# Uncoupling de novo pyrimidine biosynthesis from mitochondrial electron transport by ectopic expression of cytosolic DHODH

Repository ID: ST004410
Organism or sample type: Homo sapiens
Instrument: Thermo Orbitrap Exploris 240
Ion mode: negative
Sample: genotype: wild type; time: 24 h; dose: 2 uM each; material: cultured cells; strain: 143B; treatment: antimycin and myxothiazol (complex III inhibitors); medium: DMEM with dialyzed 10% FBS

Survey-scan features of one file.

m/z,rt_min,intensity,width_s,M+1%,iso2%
287.101,8.05,3.4e5,8,-,-
681.213,8.05,2.8e5,8,-,-
328.128,8.05,1.9e5,4,-,-
115.076,8.05,1.3e5,12,-,-
187.061,8.05,1.1e5,8,-,-
95.962,8.07,2.8e5,6,-,-
351.093,8.07,2.8e5,12,-,-
255.242,8.07,2.2e5,20,-,-
176.045,8.07,1.7e5,8,-,-
152.012,8.07,1.5e5,9,-,-
80.965,8.09,5.9e5,87,-,-
504.207,8.09,2.4e5,6,-,-
220.033,8.09,2.3e5,25,-,-
540.220,8.09,1.9e5,7,-,-
165.019,8.09,1.8e5,18,-,-
130.051,8.12,3.5e5,10,-,-
321.142,8.12,2.2e5,11,-,-
103.999,8.12,1.8e5,23,-,-
98.967,8.13,1.8e6,19,-,-
115.004,8.13,2.6e5,35,-,-
96.009,8.13,1.7e5,18,-,-
173.082,8.13,1.4e5,9,-,-
60.999,8.15,5.7e5,5,-,-
357.154,8.15,5.6e5,8,-,-
217.083,8.15,2.4e5,7,-,-
524.175,8.15,1.7e5,7,-,-
349.183,8.16,5.7e5,6,-,-
114.020,8.16,3.1e5,14,-,-
272.054,8.16,2.3e5,8,-,-
160.062,8.16,1.9e5,6,-,-
128.997,8.16,1.6e5,18,-,-
131.083,8.18,9.6e5,9,-,-
404.104,8.18,2.5e5,13,-,-
196.070,8.18,2.3e5,7,-,-
343.123,8.18,2.1e5,12,-,-
185.082,8.18,2.1e5,17,-,-
304.061,8.18,1.7e5,6,-,-
72.009,8.18,1.4e5,7,-,-
343.091,8.19,2.7e5,10,-,-
811.122,8.19,2.0e5,7,-,-
60.968,8.19,1.6e5,42,-,-
60.986,8.21,7.0e5,9,-,-
516.204,8.21,3.8e5,7,-,-
789.140,8.21,3.8e5,15,-,-
328.059,8.21,1.4e5,7,-,-
273.038,8.23,6.2e5,7,-,-
61.005,8.23,1.8e5,6,-,-
414.097,8.23,1.7e5,6,-,-
72.993,8.23,1.5e5,14,-,-
60.980,8.23,1.4e5,12,-,-
155.071,8.24,1.5e5,12,-,-
334.126,8.24,1.4e5,8,-,-
274.105,8.24,1.3e5,8,-,-
100.986,8.27,1.3e5,7,-,-
146.046,8.29,1.4e6,7,-,-
474.146,8.29,9.8e5,11,-,-
291.083,8.29,5.7e5,7,-,-
205.960,8.29,4.2e5,14,-,-
354.993,8.29,4.2e5,13,-,-
346.055,8.29,2.1e5,15,-,-
118.993,8.29,2.1e5,7,-,-
60.991,8.30,7.6e5,8,-,-
175.995,8.30,2.7e5,7,-,-
100.040,8.30,1.9e5,20,-,-
207.956,8.30,1.6e5,12,-,-
511.107,8.32,6.9e5,11,-,-
134.047,8.32,3.9e5,20,-,-
356.992,8.32,3.5e5,9,-,-
352.996,8.33,1.0e6,10,-,-
475.149,8.33,3.0e5,8,-,-
169.087,8.33,1.4e5,13,-,-
377.085,8.35,4.6e5,12,-,-
270.932,8.35,1.9e5,7,-,-
105.056,8.35,1.2e5,7,-,-
67.342,8.37,1.4e6,12,-,-
341.108,8.37,7.7e5,17,-,-
513.122,8.37,6.1e5,6,-,-
76.970,8.37,2.2e5,18,-,-
319.044,8.37,2.1e5,7,-,-
304.044,8.37,1.6e5,9,-,-
171.006,8.38,1.9e6,11,-,-
161.046,8.38,8.6e5,19,-,-
243.049,8.38,4.1e5,9,-,-
115.004,8.38,1.6e5,7,-,-
71.014,8.40,2.2e5,24,-,-
199.098,8.40,2.0e5,15,-,-
151.519,8.40,1.8e5,18,-,-
439.085,8.40,1.6e5,12,-,-
166.994,8.40,1.3e5,14,-,-
132.030,8.41,1.2e6,8,-,-
341.004,8.41,4.6e5,8,-,-
179.056,8.41,3.2e5,20,-,-
281.161,8.41,1.6e5,10,-,-
684.052,8.43,2.3e5,8,-,-
271.228,8.43,2.1e5,20,-,-
187.098,8.43,1.8e5,7,-,-
103.004,8.43,1.7e5,28,-,-
143.035,8.43,1.7e5,25,-,-
60.995,8.44,6.7e5,7,-,-
60.986,8.44,6.1e5,13,-,-
628.056,8.46,1.7e6,9,22,-
609.082,8.47,5.0e5,10,-,-
67.454,8.49,5.2e5,11,-,-
151.520,8.49,2.6e5,5,-,-
256.232,8.49,1.9e5,38,-,-
129.019,8.50,6.9e5,16,-,-
613.140,8.50,6.4e5,13,-,-
148.033,8.50,3.4e5,21,-,-
776.072,8.50,2.9e5,7,-,-
439.085,8.52,6.2e5,7,-,-
184.961,8.52,1.9e5,45,-,-
704.051,8.54,1.0e6,6,-,-
726.033,8.54,7.6e5,6,-,-
268.916,8.54,5.2e5,8,-,-
258.039,8.54,4.3e5,7,-,-
303.536,8.54,2.1e5,11,-,-
275.125,8.55,1.0e6,10,-,-
802.028,8.55,4.9e5,5,-,-
99.009,8.55,4.1e5,7,-,-
237.134,8.55,2.2e5,20,-,-
73.030,8.57,1.8e6,21,-,-
145.014,8.57,1.8e6,14,-,-
163.062,8.57,3.1e5,14,-,-
373.101,8.57,2.6e5,7,-,-
364.944,8.58,1.3e6,7,-,-
402.994,8.58,8.1e5,8,-,-
85.030,8.58,2.5e5,12,-,-
168.991,8.60,2.0e6,7,-,-
196.895,8.60,1.6e6,8,-,-
427.025,8.60,3.1e5,15,-,-
198.918,8.60,1.9e5,6,-,-
608.836,8.61,2.8e5,8,-,-
706.812,8.61,2.3e5,4,-,-
610.800,8.63,1.3e6,11,-,-
61.000,8.63,6.5e5,4,-,-
194.997,8.66,2.9e5,7,-,-
316.869,8.66,2.5e5,7,-,-
314.905,8.69,1.2e6,42,-,-
96.967,8.69,7.1e5,5,-,-
87.045,8.71,2.2e5,10,-,-
326.989,8.72,2.7e5,13,-,-
216.928,8.74,5.7e5,24,-,-
199.134,8.75,3.1e5,10,-,-
102.056,8.75,2.0e5,9,-,-
60.986,8.77,6.0e5,15,-,-
229.012,8.79,4.3e5,13,-,-
179.056,8.82,1.1e6,8,-,-
742.333,8.82,1.0e6,22,-,-
334.880,8.82,6.3e5,28,-,-
174.947,8.82,3.9e5,21,-,-
254.913,8.83,5.4e5,20,-,-
143.071,8.83,3.0e5,9,-,-
194.954,8.85,7.8e5,14,-,-
255.237,8.85,3.8e5,8,-,-
791.321,8.86,1.4e6,9,-,-
226.864,8.86,1.2e6,5,-,-
88.004,8.86,9.1e5,8,-,-
370.910,8.88,5.2e5,16,-,-
80.965,8.88,4.1e5,8,-,-
73.231,8.88,3.8e5,8,-,-
782.808,8.90,1.8e6,8,-,-
134.943,8.90,1.3e6,12,-,-
880.784,8.90,1.0e6,7,-,-
840.309,8.90,9.6e5,15,-,-
333.059,8.90,6.7e5,15,-,-
84.009,8.90,3.3e5,7,-,-
176.931,8.91,1.0e6,9,-,-
392.904,8.91,7.2e5,11,-,-
162.982,8.91,5.5e5,5,-,-
194.951,8.93,1.5e6,13,-,-
226.862,8.93,1.2e6,17,-,-
272.934,8.93,1.0e6,21,-,-
177.940,8.93,5.2e5,12,-,-
80.965,8.93,4.7e5,6,-,-
693.344,8.93,3.8e5,10,-,-
112.986,8.94,1.7e6,111,-,-
68.996,8.96,3.4e5,15,-,-
71.014,8.97,3.5e5,8,-,-
82.030,8.97,2.7e5,18,-,-
128.035,8.99,1.2e6,42,-,-
134.018,8.99,6.5e5,8,-,-
241.217,8.99,3.2e5,8,-,-
157.087,8.99,3.2e5,23,-,-
259.022,9.01,9.2e5,11,-,-
115.004,9.01,6.7e5,8,-,-
143.071,9.01,3.8e5,7,-,-
157.123,9.01,3.2e5,21,-,-
230.991,9.01,2.6e5,8,-,-
356.999,9.04,5.8e5,18,-,-
131.035,9.04,5.4e5,9,-,-
266.968,9.04,2.9e5,11,-,-
145.051,9.04,2.7e5,22,-,-
156.946,9.04,2.7e5,26,-,-
510.859,9.07,7.0e5,12,-,-
608.836,9.07,4.9e5,11,-,-
610.800,9.08,1.0e6,16,-,-
625.934,9.08,1.8e5,5,-,-
289.033,9.10,6.2e5,13,-,-
706.813,9.10,2.8e5,11,-,-
84.009,9.12,3.3e5,11,-,-
189.052,9.12,2.9e5,9,-,-
412.882,9.13,1.5e6,40,-,-
168.991,9.13,3.2e5,9,-,-
514.827,9.13,2.1e5,6,-,-
387.009,9.15,3.5e5,12,-,-
131.071,9.15,1.4e5,6,-,-
113.024,9.18,2.2e5,11,-,-
256.240,9.18,2.0e5,12,-,-
198.918,9.19,2.4e5,7,-,-
604.968,9.21,3.7e5,16,-,-
468.966,9.21,3.7e5,19,-,-
799.919,9.23,2.4e5,5,-,-
116.035,9.23,1.6e5,12,-,-
701.942,9.24,8.4e5,11,-,-
561.908,9.24,4.3e5,10,-,-
723.911,9.24,4.3e5,10,-,-
263.976,9.24,2.8e5,8,-,-
280.949,9.24,1.7e5,7,-,-
565.048,9.26,1.2e6,10,-,-
199.134,9.26,2.3e5,45,-,-
426.022,9.27,2.0e6,10,13,-
681.952,9.27,2.0e5,8,-,-
72.993,9.27,1.7e5,7,-,-
527.958,9.29,1.9e6,10,28,18
263.475,9.29,1.6e6,12,-,-
625.933,9.29,4.9e5,9,-,-
252.491,9.29,1.9e5,7,-,-
134.047,9.29,1.9e5,34,-,-
166.994,9.29,1.7e5,7,-,-
280.450,9.29,1.6e5,10,-,-
545.968,9.29,1.4e5,6,-,-
88.040,9.30,5.2e5,14,-,-
562.906,9.30,3.5e5,8,-,-
199.969,9.30,3.2e5,4,-,-
426.013,9.30,1.6e5,5,-,-
274.016,9.32,3.5e5,15,-,-
114.020,9.32,2.4e5,14,-,-
543.935,9.32,1.3e5,8,-,-
625.947,9.34,5.6e5,16,-,-
402.994,9.34,2.7e5,15,-,-
197.018,9.34,2.3e5,12,-,-
417.020,9.34,1.4e5,6,-,-
175.031,9.35,3.5e5,5,-,-
449.056,9.35,3.4e5,10,-,-
170.997,9.35,1.7e5,13,-,-
370.989,9.37,1.8e6,18,7,-
185.155,9.37,1.9e5,8,-,-
273.003,9.38,7.4e5,10,-,-
60.999,9.38,5.3e5,4,-,-
158.009,9.38,4.9e5,11,-,-
176.033,9.38,4.9e5,11,-,-
370.910,9.38,2.6e5,7,-,-
569.015,9.38,2.6e5,8,-,-
90.971,9.38,2.3e5,17,-,-
161.046,9.38,1.7e5,7,-,-
373.061,9.40,6.6e5,8,-,-
471.038,9.40,3.5e5,6,-,-
274.961,9.40,2.7e5,13,-,-
84.009,9.40,2.6e5,7,-,-
332.980,9.40,2.4e5,8,-,-
742.068,9.40,2.4e5,7,-,-
392.971,9.41,8.5e5,9,-,-
435.065,9.41,8.4e5,8,-,-
157.025,9.41,3.1e5,8,-,-
319.044,9.41,2.8e5,14,-,-
294.995,9.43,6.7e5,15,-,-
490.948,9.43,6.0e5,11,-,-
454.976,9.43,2.7e5,8,-,-
71.014,9.43,2.7e5,18,-,-
285.271,9.43,1.9e5,11,-,-
440.132,9.44,2.4e5,9,-,-
60.992,9.46,1.6e6,5,-,-
356.999,9.46,1.6e6,8,-,-
60.987,9.46,5.9e5,11,-,-
281.249,9.46,3.1e5,33,-,-
197.895,9.46,2.4e5,7,-,-
191.020,9.46,1.4e5,6,-,-
275.089,9.47,2.7e5,8,-,-
185.082,9.47,2.3e5,15,-,-
219.563,9.47,1.8e5,4,-,-
145.051,9.47,1.3e5,4,-,-
128.997,9.49,1.8e5,23,-,-
236.903,9.49,1.6e5,9,-,-
205.160,9.49,1.6e5,7,-,-
476.958,9.51,2.1e5,7,-,-
112.999,9.51,1.9e5,9,-,-
401.060,9.52,4.0e5,6,-,-
303.083,9.52,3.4e5,9,-,-
68.996,9.52,2.1e5,24,-,-
254.913,9.55,4.0e5,32,-,-
282.963,9.57,6.7e5,8,-,-
380.015,9.57,5.7e5,9,-,-
532.841,9.57,2.5e5,13,-,-
434.863,9.57,2.0e5,10,-,-
102.056,9.57,1.7e5,20,-,-
91.022,9.59,7.7e5,49,-,-
61.000,9.59,6.4e5,8,-,-
86.025,9.59,1.7e5,12,-,-
361.028,9.60,5.6e5,15,-,-
370.978,9.60,5.1e5,6,-,-
477.992,9.60,2.0e5,10,-,-
168.981,9.63,2.5e5,12,-,-
199.000,9.63,1.9e5,15,-,-
611.145,9.65,9.3e5,13,-,-
227.202,9.65,4.6e5,106,-,-
282.953,9.65,4.3e5,10,-,-
308.058,9.65,2.5e5,19,-,-
171.066,9.65,1.6e5,6,-,-
273.003,9.66,5.6e5,17,-,-
113.024,9.66,2.1e5,9,-,-
115.076,9.66,2.0e5,11,-,-
667.064,9.68,1.4e6,9,21,46
90.971,9.68,2.0e5,10,-,-
285.271,9.68,1.8e5,10,-,-
305.069,9.70,2.5e5,12,-,-
709.121,9.70,2.0e5,6,-,-
136.962,9.70,2.0e5,9,-,-
131.071,9.70,1.7e5,9,-,-
612.147,9.71,2.8e5,12,-,-
334.026,9.71,2.3e5,10,-,-
216.928,9.74,7.3e5,27,-,-
333.029,9.74,2.8e5,13,-,-
237.134,9.77,2.8e5,26,-,-
213.150,9.77,1.8e5,37,-,-
198.918,9.79,2.6e5,13,-,-
392.892,9.79,2.1e5,30,-,-
275.089,9.79,1.9e5,6,-,-
588.075,9.81,3.6e5,10,-,-
269.249,9.81,2.2e5,24,-,-
261.073,9.82,3.6e5,9,-,-
184.961,9.82,2.5e5,33,-,-
60.981,9.82,1.9e5,15,-,-
72.993,9.82,1.6e5,11,-,-
412.882,9.84,9.4e5,4,-,-
60.991,9.84,7.5e5,9,-,-
88.988,9.84,3.6e5,6,-,-
171.066,9.84,3.0e5,9,-,-
118.952,9.84,2.7e5,16,-,-
194.937,9.85,7.5e5,19,-,-
266.900,9.85,3.1e5,8,-,-
158.944,9.85,1.9e5,9,-,-
247.057,9.87,5.4e5,8,-,-
165.041,9.87,1.6e5,9,-,-
226.864,9.88,5.6e5,16,-,-
334.958,9.88,4.5e5,3,-,-
246.062,9.88,2.8e5,8,-,-
87.045,9.88,2.2e5,9,-,-
282.953,9.88,1.8e5,10,-,-
194.927,9.90,1.9e6,3,-,-
166.975,9.90,1.4e6,8,-,-
138.971,9.90,3.4e5,9,-,-
314.896,9.90,2.8e5,6,-,-
229.047,9.90,2.7e5,5,-,-
89.043,9.90,1.8e5,24,-,-
176.926,9.92,3.8e5,7,-,-
359.001,9.92,2.5e5,7,-,-
91.022,9.93,7.2e5,28,-,-
199.000,9.93,1.5e5,11,-,-
482.961,9.95,1.5e6,10,-,-
297.244,9.95,4.2e5,27,-,-
281.161,9.95,1.8e5,13,-,-
372.984,9.96,1.0e6,9,-,-
299.027,9.96,1.2e5,7,-,-
196.923,9.98,1.2e6,8,-,-
275.017,9.98,1.1e6,10,-,-
195.927,9.98,3.0e5,6,-,-
216.909,10.00,1.9e6,8,-,-
60.999,10.00,6.6e5,5,-,-
336.859,10.00,5.0e5,5,-,-
272.924,10.00,4.3e5,9,-,-
98.956,10.00,4.1e5,9,-,-
218.905,10.00,2.3e5,8,-,-
98.967,10.01,1.1e6,5,-,-
111.009,10.01,9.1e5,18,-,-
60.986,10.01,5.6e5,4,-,-
196.885,10.01,3.9e5,9,-,-
84.009,10.01,3.0e5,18,-,-
174.937,10.01,2.7e5,11,-,-
196.932,10.01,2.6e5,5,-,-
314.877,10.01,2.1e5,5,-,-
216.919,10.03,5.2e5,21,-,-
118.942,10.03,2.2e5,11,-,-
68.996,10.03,1.8e5,5,-,-
173.009,10.04,1.3e6,11,-,-
288.987,10.04,6.8e5,10,-,-
129.019,10.04,4.5e5,11,-,-
61.000,10.06,6.3e5,4,-,-
85.030,10.06,3.9e5,12,-,-
89.024,10.07,1.3e6,149,-,-
202.950,10.07,2.5e5,13,-,-
314.896,10.09,2.4e5,8,-,-
314.905,10.09,2.3e5,10,-,-
226.862,10.11,6.6e5,26,-,-
239.140,10.11,2.2e5,16,-,-
165.041,10.11,2.2e5,14,-,-
281.249,10.12,2.8e5,39,-,-
100.986,10.12,1.9e5,9,-,-
442.017,10.14,8.5e5,12,-,-
87.009,10.14,5.8e5,82,-,-
176.936,10.14,3.6e5,12,-,-
